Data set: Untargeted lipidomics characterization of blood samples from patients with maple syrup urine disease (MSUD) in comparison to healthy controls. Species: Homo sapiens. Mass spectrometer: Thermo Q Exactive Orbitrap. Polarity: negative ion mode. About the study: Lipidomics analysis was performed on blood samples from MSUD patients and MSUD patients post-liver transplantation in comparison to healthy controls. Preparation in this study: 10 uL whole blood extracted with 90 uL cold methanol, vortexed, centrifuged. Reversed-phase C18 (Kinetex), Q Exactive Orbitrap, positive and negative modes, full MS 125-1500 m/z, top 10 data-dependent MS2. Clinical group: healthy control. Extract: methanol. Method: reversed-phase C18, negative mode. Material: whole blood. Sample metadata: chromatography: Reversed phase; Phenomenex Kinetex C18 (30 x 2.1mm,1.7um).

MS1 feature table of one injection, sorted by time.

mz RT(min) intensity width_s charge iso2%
585.529 4.12 1.0e5 29 - -
156.980 4.12 4.7e4 70 - -
330.292 4.12 4.4e4 27 - -
520.352 4.12 4.1e4 46 - -
366.270 4.12 3.2e4 47 - -
199.006 4.12 2.5e4 45 - -
135.894 4.12 2.5e4 23 - -
367.232 4.12 2.3e4 43 - -
131.070 4.12 1.8e4 4 - -
313.165 4.13 2.5e5 63 - -
209.949 4.13 2.3e5 44 - -
136.890 4.13 7.4e4 25 - -
328.184 4.13 5.2e4 61 - -
511.359 4.13 4.5e4 35 - -
211.946 4.13 3.7e4 44 - -
294.183 4.13 3.6e4 58 - -
717.614 4.13 3.0e4 20 - -
475.383 4.13 2.8e4 7 - -
534.355 4.13 2.7e4 24 - -
954.861 4.13 2.5e4 7 - -
470.261 4.13 2.1e4 15 - -
253.145 4.13 2.1e4 13 - -
843.660 4.13 2.1e4 8 - -
167.833 4.13 1.8e4 3 - -
664.984 4.13 1.8e4 3 - -
153.867 4.13 1.8e4 2 - -
709.430 4.13 1.7e4 5 - -
397.333 4.14 8.2e4 66 - -
337.185 4.14 7.6e4 61 - -
291.200 4.14 3.8e4 60 - -
582.981 4.14 3.4e4 23 - -
614.564 4.14 3.2e4 23 - -
700.481 4.14 2.8e4 44 - -
236.977 4.14 2.5e4 44 - -
202.029 4.14 2.3e4 6 - -
481.302 4.14 2.2e4 19 - -
339.179 4.14 2.2e4 46 - -
239.202 4.14 2.0e4 7 - -
135.044 4.14 1.9e4 10 - -
421.227 4.14 1.7e4 4 - -
197.118 4.14 1.6e4 3 - -
498.171 4.15 3.3e4 47 - -
288.996 4.15 1.8e4 6 - -
793.536 4.15 1.6e4 5 - -
669.459 4.15 1.6e4 5 - -
623.344 4.15 1.6e4 3 - -
536.407 4.16 3.2e4 34 - -
285.171 4.16 2.0e4 4 - -
167.070 4.16 2.0e4 3 - -
347.135 4.16 1.9e4 7 - -
423.162 4.16 1.8e4 5 - -
651.376 4.16 2.0e4 6 - -
365.266 4.17 1.5e5 68 - -
586.532 4.17 4.8e4 27 - -
535.359 4.17 2.4e4 41 - -
299.099 4.17 2.2e4 20 - -
338.240 4.17 1.8e4 4 - -
339.233 4.17 1.8e4 9 - -
303.145 4.17 1.7e4 4 - -
299.114 4.17 1.4e4 2 - -
283.280 4.18 2.3e4 5 - -
128.034 4.18 2.2e4 5 - -
740.523 4.18 2.0e4 10 - -
678.553 4.18 1.9e4 6 - -
215.165 4.18 1.6e4 5 - -
283.138 4.19 3.7e4 61 - -
169.050 4.19 2.0e4 35 - -
179.074 4.19 1.8e4 8 - -
185.111 4.20 2.1e4 10 - -
381.231 4.20 2.1e4 31 - -
299.223 4.20 1.7e4 4 - -
417.211 4.20 5.9e4 61 - -
343.140 4.20 2.1e4 3 - -
184.926 4.20 1.7e4 3 - -
261.098 4.21 2.3e4 37 - -
595.377 4.21 1.9e4 7 - -
339.183 4.21 1.9e4 4 - -
195.102 4.21 1.5e4 2 - -
411.094 4.23 2.9e4 31 - -
167.070 4.23 2.0e4 34 - -
339.221 4.23 1.8e4 6 - -
613.560 4.24 6.7e4 27 - -
428.874 4.24 2.0e4 5 - -
699.477 4.24 5.0e4 67 - -
425.110 4.24 3.0e4 21 - -
759.500 4.24 2.4e4 42 - -
843.593 4.24 2.2e4 4 - -
748.529 4.24 2.1e4 13 - -
729.626 4.24 2.0e4 14 - -
237.950 4.24 1.7e4 6 - -
310.178 4.26 2.3e4 40 - -
324.172 4.26 1.7e4 10 - -
297.171 4.26 1.6e4 2 - -
659.343 4.26 3.0e4 34 - -
877.685 4.26 2.0e4 9 - -
599.380 4.26 2.0e4 12 - -
475.383 4.26 1.9e4 12 - -
271.155 4.26 1.8e4 9 - -
523.377 4.26 1.7e4 3 - -
627.521 4.26 1.6e4 3 - -
198.113 4.26 1.4e4 4 - -
459.226 4.27 2.0e4 14 - -
270.216 4.27 1.7e4 3 - -
199.061 4.28 2.0e4 33 - -
435.203 4.28 1.5e4 3 - -
651.521 4.29 1.7e4 9 - -
789.614 4.29 1.5e4 3 - -
341.223 4.30 1.5e4 3 - -
677.551 4.31 3.2e4 46 - -
303.145 4.31 1.9e4 4 - -
239.159 4.31 1.9e4 13 - -
172.141 4.31 1.6e4 2 - -
151.039 4.31 1.5e4 5 - -
509.362 4.31 1.1e5 66 1 -
731.013 4.31 2.2e4 26 - -
399.117 4.31 2.0e4 33 - -
225.025 4.31 1.9e4 9 - -
130.058 4.31 1.7e4 6 - -
275.150 4.32 1.8e4 4 - -
373.187 4.32 1.7e4 3 - -
275.114 4.32 1.5e4 4 - -
536.381 4.33 3.7e4 45 - -
198.113 4.33 1.6e4 7 - -
387.166 4.33 1.5e4 5 - -
1305.954 4.34 2.7e4 10 - -
259.155 4.35 2.1e4 42 - -
313.130 4.35 1.7e4 24 - -
214.153 4.35 1.4e4 4 - -
515.390 4.35 1.9e4 11 - -
519.390 4.36 2.9e4 45 - -
706.636 4.36 2.4e4 8 - -
339.183 4.36 2.0e4 22 - -
428.874 4.36 2.0e4 9 - -
820.603 4.36 1.9e4 4 - -
557.333 4.36 1.8e4 16 - -
285.171 4.36 1.5e4 4 - -
161.913 4.36 1.3e4 7 - -
469.029 4.37 7.6e4 34 - -
674.220 4.37 2.9e4 38 - -
179.074 4.37 2.0e4 2 - -
144.044 4.37 1.9e4 10 - -
387.203 4.37 1.7e4 23 - -
135.044 4.37 1.6e4 8 - -
567.006 4.38 5.9e4 28 - -
649.010 4.38 3.6e4 52 - -
764.557 4.38 1.9e4 4 - -
297.171 4.38 1.7e4 10 - -
269.103 4.39 1.6e4 6 - -
285.098 4.39 1.6e4 3 - -
1405.948 4.39 3.3e4 15 - -
613.396 4.39 2.3e4 13 - -
261.134 4.39 2.0e4 17 - -
468.289 4.39 1.9e4 9 - -
418.974 4.40 2.7e4 18 - -
215.165 4.40 2.0e4 26 - -
325.311 4.40 1.8e4 3 - -
519.149 4.40 1.7e4 2 - -
327.233 4.41 1.7e4 10 - -
303.109 4.41 1.6e4 14 - -
767.544 4.42 1.9e4 2 - -
303.145 4.42 1.9e4 24 - -
343.176 4.42 1.8e4 4 - -
470.261 4.42 1.8e4 6 - -
388.030 4.42 1.7e4 7 - -
299.187 4.42 1.6e4 4 - -
139.075 4.42 1.5e4 5 - -
255.246 4.42 3.0e4 12 - -
286.969 4.42 2.4e4 10 - -
311.184 4.42 2.2e4 34 - -
339.221 4.42 1.9e4 11 - -
134.864 4.42 1.8e4 11 - -
709.429 4.42 1.7e4 11 - -
237.950 4.42 1.7e4 6 - -
225.025 4.42 1.7e4 3 - -
239.159 4.42 1.6e4 2 - -
339.233 4.42 1.6e4 7 - -
195.150 4.42 1.4e4 6 - -
288.996 4.43 1.9e4 21 - -
370.305 4.43 1.6e4 10 - -
426.136 4.44 2.4e4 42 - -
667.516 4.44 2.0e4 18 - -
299.099 4.44 1.8e4 5 - -
347.135 4.44 1.7e4 20 - -
555.221 4.44 1.6e4 13 - -
217.071 4.44 1.5e4 5 - -
370.131 4.45 2.2e4 35 - -
481.302 4.45 1.9e4 14 - -
704.568 4.45 1.7e4 8 - -
820.561 4.45 1.6e4 5 - -
408.191 4.46 3.0e4 29 - -
673.358 4.46 2.5e4 21 - -
415.322 4.46 1.9e4 6 - -
709.563 4.46 1.7e4 3 - -
778.575 4.46 1.5e4 5 - -
245.895 4.46 6.4e4 36 - -
412.120 4.46 2.8e4 42 - -
633.036 4.46 2.2e4 24 - -
343.140 4.46 2.0e4 6 - -
430.871 4.46 1.5e4 5 - -
233.103 4.47 1.7e4 22 - -
